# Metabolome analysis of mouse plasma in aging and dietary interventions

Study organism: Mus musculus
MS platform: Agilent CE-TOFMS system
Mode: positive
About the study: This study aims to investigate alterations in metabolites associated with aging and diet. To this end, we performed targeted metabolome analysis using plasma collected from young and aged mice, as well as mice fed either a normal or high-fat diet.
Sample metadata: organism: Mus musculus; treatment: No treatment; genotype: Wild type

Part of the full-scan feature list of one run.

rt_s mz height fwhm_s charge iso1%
3103 197.229 2.4e3 181 - -
3105 167.019 2.2e4 15 - -
3105 66.808 3.6e3 5 - -
3106 66.159 1.3e4 15 - -
3106 66.728 4.1e3 5 - -
3106 66.794 3.7e3 7 - -
3106 183.211 2.5e3 34 - -
3107 66.690 3.9e3 4 - -
3107 297.245 2.9e3 54 1 20
3107 51.106 2.5e3 7 - -
3107 182.032 3.2e3 9 - -
3107 165.007 2.5e3 8 - -
3108 66.319 6.7e3 5 - -
3109 66.667 4.5e3 7 - -
3109 87.080 2.5e3 11 - -
3110 68.022 4.3e3 8 - -
3111 66.935 3.2e3 6 - -
3111 66.502 5.1e3 6 - -
3112 67.162 3.5e3 7 - -
3112 51.105 2.5e3 9 - -
3113 66.210 9.5e3 5 - -
3113 425.212 6.5e3 5 - -
3114 487.358 3.4e3 19 - -
3115 68.072 2.5e3 5 - -
3115 68.998 5.7e3 61 - -
3115 84.076 2.5e3 177 - -
3116 117.010 2.8e3 5 - -
3117 162.990 4.6e3 5 - -
3117 162.995 4.1e3 17 - -
3119 66.380 6.1e3 5 - -
3121 83.149 3.1e3 48 - -
3121 66.700 3.9e3 15 - -
3121 67.189 3.3e3 5 - -
3123 151.089 3.9e3 15 - -
3125 116.996 6.1e3 17 - -
3126 135.002 5.9e3 23 - -
3126 162.995 4.2e3 20 - -
3127 385.290 2.5e3 17 - -
3129 67.162 3.4e3 9 - -
3129 182.037 2.9e3 17 - -
3129 74.135 2.5e3 7 - -
3130 151.095 3.6e3 6 - -
3130 297.238 2.6e3 13 - -
3131 311.254 4.4e3 41 - -
3131 87.080 2.5e3 16 - -
3132 67.021 3.2e3 7 - -
3132 182.032 3.2e3 8 - -
3134 134.997 5.9e3 7 - -
3135 66.160 1.3e4 7 - -
3135 66.206 9.3e3 6 - -
3136 68.020 4.2e3 19 - -
3136 151.089 3.8e3 9 - -
3137 68.998 5.7e3 52 - -
3139 65.616 2.0e4 7 - -
3139 66.530 5.1e3 6 - -
3141 66.277 6.9e3 6 - -
3142 311.260 4.1e3 4 - -
3143 66.587 4.6e3 8 - -
3145 182.038 3.4e3 5 - -
3145 66.988 3.0e3 5 - -
3146 167.019 2.3e4 101 - -
3146 116.996 5.4e3 12 - -
3146 151.096 3.7e3 4 - -
3147 66.181 1.2e4 7 - -
3147 182.033 3.0e3 5 - -
3150 83.149 2.7e3 13 - -
3152 51.106 2.6e3 114 - -
3153 74.135 2.7e3 5 - -
3153 487.358 3.2e3 52 - -
3154 107.069 3.7e3 11 - -
3154 87.081 2.9e3 20 - -
3155 65.855 1.1e4 8 - -
3155 135.002 6.9e3 15 - -
3155 182.038 2.9e3 13 - -
3156 65.968 9.0e3 5 - -
3156 66.973 3.0e3 5 - -
3157 151.095 3.4e3 9 - -
3158 67.171 3.5e3 4 - -
3158 67.021 3.3e3 7 - -
3159 67.266 2.6e3 5 - -
3159 385.291 2.6e3 7 - -
3161 66.159 1.2e4 19 - -
3161 66.028 8.6e3 3 - -
3161 66.983 3.2e3 7 - -
3161 66.865 3.4e3 7 - -
3163 135.001 6.1e3 6 - -
3163 162.990 5.0e3 18 - -
3163 107.072 3.8e3 132 - -
3163 165.058 3.8e3 191 - -
3163 68.021 4.4e3 15 - -
3163 162.995 4.4e3 14 - -
3165 66.775 3.7e3 5 - -
3165 66.319 6.4e3 6 - -
3166 66.502 5.1e3 6 - -
3166 151.095 3.7e3 6 - -
3166 93.052 3.0e3 68 - -
3166 117.009 2.6e3 4 - -
3167 66.023 8.4e3 4 - -
3167 134.997 4.6e3 5 - -
3168 66.277 6.7e3 6 - -
3169 66.371 6.6e3 12 - -
3169 311.254 4.4e3 3 - -
3170 66.258 7.1e3 4 - -
3170 68.019 4.2e3 10 - -
3171 66.978 3.1e3 10 - -
3172 151.089 4.7e3 39 - -
3173 66.808 3.6e3 6 - -
3173 66.912 3.3e3 5 - -
3173 65.897 9.8e3 5 - -
3173 65.991 8.7e3 5 - -
3175 66.662 4.2e3 4 - -
3175 67.030 3.3e3 5 - -
3175 182.032 3.0e3 34 - -
3177 66.559 4.9e3 8 - -
3179 66.159 1.2e4 10 - -
3179 68.020 3.8e3 7 - -
3179 66.253 7.4e3 5 - -
3179 134.997 5.3e3 11 - -
3179 116.986 4.8e3 5 - -
3179 66.936 3.2e3 7 - -
3180 67.162 3.4e3 7 - -
3180 66.964 3.1e3 5 - -
3181 162.995 4.0e3 15 - -
3182 311.260 4.3e3 7 - -
3182 67.030 3.1e3 3 - -
3185 65.696 1.6e4 9 - -
3186 68.071 2.5e3 11 - -
3187 66.851 3.4e3 5 - -
3189 149.007 2.4e4 7 1 5
3189 67.256 2.7e3 6 - -
3189 65.569 2.3e4 7 - -
3189 67.190 3.4e3 6 - -
3191 116.996 5.6e3 10 - -
3191 74.135 2.7e3 13 - -
3192 66.159 1.3e4 13 - -
3192 66.474 5.2e3 6 - -
3192 66.794 3.6e3 5 - -
3194 311.254 4.6e3 111 - -
3194 67.341 2.6e3 7 - -
3195 135.002 6.1e3 24 - -
3195 162.990 5.0e3 15 - -
3195 97.171 8.5e3 101 - -
3195 487.358 3.3e3 27 - -
3195 83.149 3.0e3 25 - -
3196 151.095 3.6e3 7 - -
3196 385.291 2.8e3 18 - -
3197 162.995 3.7e3 8 - -
3197 182.038 2.8e3 14 - -
3201 66.436 5.3e3 12 - -
3201 68.017 3.8e3 5 - -
3201 66.770 3.7e3 5 - -
3203 487.366 3.1e3 13 - -
3203 117.010 2.9e3 4 - -
3205 162.990 4.1e3 7 - -
3206 66.168 1.2e4 5 - -
3209 151.089 4.3e3 35 - -
3210 66.319 6.7e3 6 - -
3210 116.997 4.6e3 8 - -
3211 65.864 1.1e4 5 - -
3211 134.997 4.4e3 7 - -
3212 67.332 2.5e3 5 - -
3213 487.358 3.1e3 51 - -
3214 87.080 2.8e3 116 - -
3215 66.253 7.5e3 12 - -
3216 116.996 5.5e3 5 - -
3216 66.643 4.4e3 3 - -
3216 162.990 4.1e3 10 - -
3216 93.048 2.9e3 6 - -
3218 83.149 3.0e3 29 - -
3219 66.023 8.6e3 7 - -
3220 68.018 3.7e3 13 - -
3221 66.159 1.3e4 21 - -
3222 134.996 5.3e3 6 - -
3223 385.298 2.4e3 19 - -
3228 66.230 8.1e3 3 - -
3228 425.219 6.9e3 239 - -
3229 68.021 4.0e3 17 - -
3229 66.775 3.9e3 9 - -
3229 67.025 3.1e3 4 - -
3230 66.181 1.2e4 4 - -
3230 93.049 2.9e3 5 - -
3232 66.314 6.7e3 15 - -
3232 67.238 2.9e3 10 - -
3233 162.990 4.3e3 23 - -
3233 66.926 3.2e3 5 - -
3233 135.002 6.1e3 19 - -
3234 66.756 4.0e3 10 - -
3235 66.540 4.8e3 10 - -
3237 66.338 6.1e3 3 - -
3237 182.032 3.2e3 47 - -
3239 66.159 1.3e4 6 - -
3239 67.219 2.9e3 10 - -
3240 116.986 4.8e3 11 - -
3240 67.266 2.8e3 5 - -
3240 117.010 2.7e3 5 - -
3241 297.238 2.6e3 8 - -
3242 66.343 6.8e3 6 - -
3242 64.974 2.5e3 5 - -
3243 66.860 3.4e3 3 - -
3243 67.162 3.3e3 13 - -
3243 97.211 2.5e3 6 - -
3244 66.024 8.6e3 8 - -
3244 66.888 3.4e3 9 - -
3244 68.075 2.5e3 8 - -
3247 164.984 2.5e3 37 - -
3248 165.058 3.7e3 67 - -
3249 68.022 4.2e3 27 - -
3249 97.211 2.5e3 3 - -
3251 67.261 2.6e3 7 - -
3252 67.256 2.8e3 5 - -
3253 297.245 2.4e3 27 - -
3257 65.696 1.6e4 5 - -
3258 116.996 6.5e3 7 - -
3258 135.002 5.7e3 33 - -
3258 182.038 2.9e3 9 - -
3259 134.997 4.9e3 7 - -
3259 162.995 4.0e3 15 - -
3261 65.887 1.0e4 4 - -
3261 64.980 2.5e3 6 - -
3261 83.149 2.7e3 29 - -
3263 67.025 3.2e3 5 - -
3263 487.366 2.7e3 6 1 33
3264 66.813 3.6e3 7 - -
3265 68.075 2.7e3 6 - -
3265 51.106 2.6e3 47 - -
3266 68.023 4.0e3 11 - -
3266 66.728 4.0e3 7 - -
3267 65.921 9.4e3 7 - -
3267 66.258 7.4e3 8 - -
3267 66.319 6.7e3 5 - -
3268 297.239 2.5e3 12 - -
3269 66.159 1.3e4 13 - -
3269 162.990 3.8e3 11 - -
3270 151.089 4.0e3 40 - -
3270 67.237 2.8e3 6 - -
3270 385.291 2.5e3 5 - -
3271 66.361 6.2e3 7 - -
3271 93.052 2.9e3 44 - -
3271 66.521 5.1e3 5 - -
3273 67.021 3.0e3 5 - -
3273 66.028 8.7e3 17 - -
3273 66.000 8.6e3 5 - -
3273 66.277 6.9e3 7 - -
3273 66.446 5.5e3 7 - -
3274 68.019 4.2e3 9 - -
3274 67.030 3.3e3 5 - -
3275 66.851 3.4e3 5 - -
3275 66.253 7.4e3 5 - -
3276 66.182 1.3e4 9 - -
3277 116.986 4.7e3 9 - -
3277 66.230 7.9e3 5 - -
3277 425.213 6.3e3 5 - -
3279 74.135 2.7e3 11 - -
3280 151.095 3.7e3 7 - -
3281 116.996 5.5e3 11 - -
3281 162.995 4.0e3 8 - -
3282 134.997 6.3e3 12 - -
3282 66.324 6.3e3 5 - -
3282 182.033 3.1e3 51 - -
3282 297.238 2.5e3 7 - -
3283 66.761 3.7e3 5 - -
3283 87.082 2.5e3 17 - -
3287 68.020 3.8e3 6 - -
3287 66.851 3.5e3 4 - -
3287 66.950 3.2e3 6 - -
3290 67.228 2.8e3 3 - -
3291 311.260 4.1e3 8 - -
